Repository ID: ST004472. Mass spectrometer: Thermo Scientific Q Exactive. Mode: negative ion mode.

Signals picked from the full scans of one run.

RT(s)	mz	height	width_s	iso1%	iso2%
1015	129.055	2.1e5	39	-	-
1016	191.104	2.7e5	2	-	-
1016	141.070	2.7e5	2	-	-
1016	78.981	1.2e5	2	-	-
1017	96.939	3.3e5	3	-	-
1017	140.963	2.6e5	2	3	-
1018	92.975	2.1e5	3	-	-
1018	97.001	2.2e5	2	-	-
1018	191.106	1.9e5	3	8	-
1019	78.936	1.1e5	4	-	-
1020	96.939	3.2e5	4	-	-
1020	143.107	3.1e5	18	-	-
1020	190.935	2.8e5	7	-	-
1020	140.963	2.6e5	5	-	-
1020	154.947	1.3e5	6	-	-
1021	85.029	1.5e5	2	-	-
1021	154.947	1.3e5	3	-	-
1021	140.964	2.6e5	2	-	-
1021	141.072	1.8e5	2	-	-
1022	96.939	3.1e5	1	-	-
1023	97.000	3.0e5	2	-	-
1023	141.070	2.5e5	2	-	-
1023	191.103	2.6e5	6	7	-
1023	92.975	2.1e5	16	-	-
1024	105.038	3.7e5	62	-	-
1024	96.940	2.1e5	2	-	-
1024	190.937	1.9e5	2	-	-
1024	140.965	1.7e5	2	-	-
1024	85.029	1.5e5	37	-	-
1025	154.947	1.5e5	3	-	-
1025	191.101	1.5e5	3	-	-
1026	101.061	2.2e5	8	-	-
1028	87.009	2.4e5	33	-	-
1028	96.939	2.8e5	3	-	-
1028	190.936	2.6e5	3	-	-
1028	140.964	2.4e5	3	-	-
1030	97.000	2.8e5	4	-	-
1030	191.105	2.5e5	5	-	-
1030	141.070	2.3e5	9	-	-
1030	101.061	2.1e5	2	-	-
1030	154.947	1.4e5	4	-	-
1031	101.061	2.2e5	8	-	-
1031	122.033	1.8e5	67	-	-
1032	191.103	2.0e5	3	-	-
1033	129.092	1.5e5	33	-	-
1033	96.938	2.6e5	2	-	-
1035	97.000	2.6e5	6	-	-
1035	96.938	2.6e5	1	-	-
1035	154.947	1.5e5	3	-	-
1036	145.155	1.2e5	5	-	-
1037	141.071	2.2e5	6	-	-
1037	145.153	1.6e5	2	-	-
1038	92.975	1.9e5	12	-	-
1039	156.005	1.2e5	86	-	-
1039	146.966	3.6e5	26	-	-
1039	227.101	4.8e5	27	-	-
1039	265.057	2.6e5	33	-	-
1039	243.075	1.9e5	30	9	-
1040	156.998	1.8e5	59	-	-
1040	196.994	1.5e5	66	-	-
1041	146.101	9.4e5	30	-	-
1041	241.086	1.7e5	30	-	-
1041	97.000	2.4e5	4	-	-
1041	145.155	1.5e5	6	9	-
1042	96.939	2.5e5	4	-	-
1042	145.043	1.8e5	6	-	-
1043	101.061	2.2e5	7	-	-
1043	154.947	1.9e5	9	-	-
1043	129.092	1.5e5	21	-	-
1043	96.938	2.2e5	4	-	-
1044	129.055	2.1e5	31	-	-
1044	278.000	4.1e5	33	-	-
1044	143.107	3.1e5	50	-	-
1044	156.001	2.4e5	101	-	-
1044	115.003	1.7e5	31	-	-
1044	146.095	1.2e5	28	-	-
1044	320.047	1.2e5	29	-	-
1046	97.000	2.4e5	3	-	-
1048	101.061	2.3e5	3	-	-
1049	76.970	2.2e5	58	-	-
1049	154.947	1.7e5	2	-	-
1050	115.076	2.4e5	29	-	-
1050	115.003	1.6e5	26	-	-
1051	247.990	1.3e5	35	-	-
1051	235.953	6.5e5	47	-	-
1052	313.931	1.5e5	38	-	-
1053	236.953	3.0e5	67	-	-
1053	97.000	2.5e5	7	-	-
1053	172.958	3.8e5	68	-	-
1054	154.947	1.7e5	2	-	-
1054	101.061	2.3e5	6	-	-
1055	191.105	2.3e5	7	-	-
1055	141.071	1.8e5	7	-	-
1058	87.009	2.2e5	3	-	-
1059	146.966	2.0e5	14	-	-
1060	190.936	2.5e5	4	-	-
1060	101.061	2.2e5	3	-	-
1060	154.947	1.7e5	1	-	-
1061	85.029	1.4e5	5	-	-
1062	191.103	2.5e5	3	-	-
1062	97.000	2.3e5	3	-	-
1062	141.070	1.8e5	5	-	-
1062	195.905	1.5e5	33	-	-
1062	154.947	1.5e5	3	-	-
1063	96.939	2.5e5	2	-	-
1063	140.964	1.8e5	2	-	-
1064	87.009	2.3e5	7	-	-
1064	194.905	8.2e5	35	-	-
1066	138.019	5.5e5	131	-	-
1066	101.024	2.1e5	4	-	-
1066	190.936	3.0e5	3	-	-
1066	154.947	1.6e5	2	-	-
1067	92.975	2.0e5	21	-	-
1067	97.000	2.4e5	2	-	-
1067	141.071	1.7e5	2	-	-
1067	87.009	2.4e5	2	-	-
1068	129.092	1.4e5	14	-	-
1068	190.933	2.7e5	5	-	-
1068	140.962	1.5e5	5	-	-
1068	154.947	1.5e5	3	-	-
1068	191.103	2.8e5	2	-	-
1068	97.000	2.4e5	2	-	-
1068	141.070	1.6e5	2	-	-
1069	101.024	2.0e5	6	-	-
1069	272.883	1.1e5	29	-	-
1069	87.009	2.6e5	8	-	-
1069	96.939	2.5e5	5	-	-
1069	101.061	2.2e5	10	-	-
1071	154.947	1.6e5	2	-	-
1072	96.939	2.4e5	2	-	-
1072	129.055	2.1e5	11	-	-
1073	190.936	3.2e5	9	7	-
1073	140.963	1.6e5	7	-	-
1073	101.061	2.1e5	6	-	-
1074	115.076	2.1e5	13	-	-
1074	154.947	1.5e5	2	-	-
1074	190.933	2.2e5	4	-	-
1075	92.975	1.8e5	3	-	-
1076	87.009	2.6e5	3	-	-
1076	294.993	2.1e5	19	-	-
1076	202.025	1.8e5	124	17	8
1076	154.947	1.5e5	2	-	-
1076	140.964	1.4e5	4	-	-
1076	198.983	2.7e5	113	-	-
1076	203.023	2.2e5	127	6	-
1076	252.924	1.9e5	25	-	-
1077	101.024	2.1e5	6	-	-
1077	190.938	1.9e5	2	-	-
1077	254.913	2.6e5	19	-	-
1077	85.029	1.7e5	14	-	-
1077	147.030	1.6e5	4	-	-
